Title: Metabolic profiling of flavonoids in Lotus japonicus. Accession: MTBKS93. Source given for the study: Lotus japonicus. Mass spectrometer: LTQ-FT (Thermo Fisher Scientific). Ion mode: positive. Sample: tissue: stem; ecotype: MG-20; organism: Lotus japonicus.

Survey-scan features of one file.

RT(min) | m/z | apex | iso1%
47.24 | 305.1583 | 2.8e4 | -
47.25 | 271.1854 | 3.0e4 | 16
47.27 | 1105.5493 | 2.6e4 | 54
47.31 | 272.1924 | 7.5e4 | -
47.31 | 250.2103 | 5.7e4 | -
47.31 | 627.3252 | 2.6e4 | -
47.36 | 267.2370 | 4.1e4 | -
47.37 | 284.2078 | 3.8e4 | -
47.39 | 272.1924 | 7.5e4 | -
47.39 | 261.1319 | 3.3e4 | -
47.45 | 374.1937 | 2.9e4 | -
47.49 | 328.2343 | 2.9e4 | -
47.49 | 771.4052 | 2.8e4 | 47
47.50 | 621.1845 | 4.2e4 | 31
47.52 | 971.3605 | 5.4e4 | 71
47.52 | 1006.3984 | 1.9e4 | 46
47.56 | 649.2902 | 2.5e4 | -
47.59 | 305.1583 | 3.0e4 | -
47.61 | 811.4228 | 8.9e4 | -
47.62 | 328.2343 | 3.3e4 | 19
47.64 | 609.2685 | 1.9e4 | -
47.65 | 267.2370 | 4.3e4 | -
47.67 | 271.1854 | 2.8e4 | -
47.67 | 549.1266 | 1.9e4 | -
47.69 | 252.2179 | 1.2e5 | -
47.69 | 272.1924 | 7.8e4 | 9
47.70 | 377.0431 | 9.4e4 | -
47.70 | 261.1319 | 3.3e4 | -
47.75 | 250.2104 | 5.5e4 | -
47.77 | 607.2180 | 4.6e4 | 39
47.78 | 602.2626 | 4.4e4 | 30
47.80 | 549.2146 | 8.4e4 | 36
47.80 | 840.3337 | 2.4e4 | -
47.81 | 252.2179 | 1.2e5 | -
47.82 | 805.2960 | 5.6e4 | 40
47.84 | 295.2684 | 8.5e4 | -
47.87 | 376.0340 | 3.3e4 | -
47.89 | 305.1583 | 3.2e4 | 14
47.92 | 649.2901 | 1.2e5 | 36
47.92 | 651.3057 | 8.7e4 | 36
47.93 | 284.2079 | 4.3e4 | -
47.93 | 294.2609 | 2.6e4 | -
47.95 | 252.2179 | 1.2e5 | 16
47.95 | 272.1924 | 7.0e4 | -
47.96 | 250.2103 | 5.3e4 | -
47.96 | 465.1775 | 5.2e4 | 24
47.98 | 540.6149 | 3.7e4 | -
48.00 | 267.2369 | 4.2e4 | -
48.01 | 611.2906 | 2.5e4 | -
48.03 | 284.2078 | 3.9e4 | -
48.03 | 291.1239 | 3.1e4 | -
48.05 | 271.1854 | 2.5e4 | -
48.07 | 272.1924 | 8.6e4 | -
48.07 | 250.2104 | 5.4e4 | -
48.10 | 378.0309 | 2.8e4 | -
48.17 | 328.2343 | 3.3e4 | 19
48.18 | 539.1187 | 3.1e4 | -
48.20 | 252.2179 | 1.3e5 | -
48.20 | 845.2888 | 6.5e4 | 42
48.21 | 250.2104 | 5.2e4 | -
48.21 | 663.3060 | 2.9e4 | -
48.23 | 840.3331 | 1.3e5 | 43
48.24 | 267.2370 | 4.3e4 | -
48.26 | 284.2079 | 4.3e4 | -
48.29 | 638.2225 | 6.2e4 | 33
48.29 | 819.2977 | 5.5e4 | 41
48.29 | 824.2531 | 3.0e4 | 33
48.31 | 802.2713 | 4.0e4 | 32
48.32 | 250.2104 | 6.0e4 | -
48.32 | 769.3894 | 3.9e4 | 45
48.32 | 261.1319 | 3.0e4 | -
48.34 | 328.2343 | 3.0e4 | -
48.38 | 631.2795 | 2.5e4 | 42
48.43 | 610.2873 | 1.3e5 | -
48.43 | 295.2684 | 8.6e4 | -
48.43 | 284.2079 | 4.2e4 | -
48.45 | 267.2370 | 4.4e4 | -
48.45 | 271.1854 | 2.7e4 | -
48.49 | 1075.3505 | 2.3e4 | 52
48.49 | 959.5272 | 2.3e4 | 50
48.51 | 250.2103 | 4.4e4 | -
48.52 | 295.2684 | 8.1e4 | -
48.52 | 294.2611 | 2.7e4 | -
48.52 | 344.2293 | 2.1e4 | -
48.60 | 284.2078 | 4.2e4 | -
48.65 | 272.1924 | 7.0e4 | -
48.65 | 267.2370 | 3.9e4 | -
48.65 | 305.1583 | 3.0e4 | -
48.66 | 381.0372 | 3.0e4 | -
48.68 | 1191.5887 | 3.3e4 | 74
48.68 | 831.4626 | 2.0e4 | -
48.68 | 300.2029 | 2.0e4 | -
48.71 | 609.2691 | 2.0e4 | -
48.76 | 267.2378 | 3.8e4 | -
48.76 | 559.2048 | 3.2e4 | -
48.77 | 284.2079 | 4.4e4 | -
48.77 | 382.0309 | 2.1e4 | -
48.80 | 261.1319 | 3.2e4 | -
48.82 | 252.2179 | 1.2e5 | -
48.85 | 272.1924 | 7.0e4 | -
